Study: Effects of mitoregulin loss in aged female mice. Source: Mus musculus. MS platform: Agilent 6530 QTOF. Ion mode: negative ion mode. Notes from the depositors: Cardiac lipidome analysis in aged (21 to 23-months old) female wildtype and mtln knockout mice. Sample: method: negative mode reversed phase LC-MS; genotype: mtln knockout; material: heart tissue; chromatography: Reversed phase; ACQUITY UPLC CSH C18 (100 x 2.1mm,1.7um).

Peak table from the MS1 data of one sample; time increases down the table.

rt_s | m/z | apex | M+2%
493 | 695.5 | 3.5e2 | -
494 | 635.5 | 4.5e2 | -
494 | 817.6 | 2.9e2 | -
497 | 1526.1 | 3.6e2 | -
498 | 1576.1 | 5.3e2 | -
498 | 1566.1 | 5.1e2 | -
499 | 1609.1 | 3.2e2 | -
504 | 491.4 | 3.8e2 | -
504 | 817.6 | 2.4e2 | -
505 | 1568.1 | 2.8e2 | -
506 | 1233.7 | 3.7e2 | -
507 | 860.5 | 5.1e2 | -
507 | 730.5 | 2.8e2 | -
509 | 704.4 | 3.8e2 | -
511 | 875.6 | 2.4e2 | -
512 | 736.6 | 4.0e2 | -
512 | 1528.1 | 3.5e2 | -
514 | 1565.2 | 4.5e2 | -
514 | 1562.2 | 4.4e2 | -
514 | 909.6 | 3.4e2 | -
514 | 885.6 | 2.6e2 | -
515 | 874.6 | 4.8e2 | -
516 | 1591.2 | 4.0e2 | -
517 | 894.6 | 5.2e2 | -
521 | 1618.2 | 3.1e2 | -
521 | 822.6 | 2.7e2 | -
524 | 908.6 | 5.0e2 | -
524 | 844.6 | 2.8e2 | -
529 | 691.6 | 5.1e2 | -
532 | 882.6 | 4.1e2 | -
534 | 753.6 | 4.9e2 | -
534 | 812.6 | 3.7e2 | -
534 | 663.5 | 3.2e2 | -
535 | 444.2 | 3.4e2 | -
535 | 183.0 | 3.1e2 | -
536 | 704.5 | 5.4e2 | -
536 | 853.6 | 4.5e2 | -
536 | 876.6 | 3.5e2 | -
538 | 629.5 | 3.1e2 | -
539 | 662.6 | 4.2e2 | -
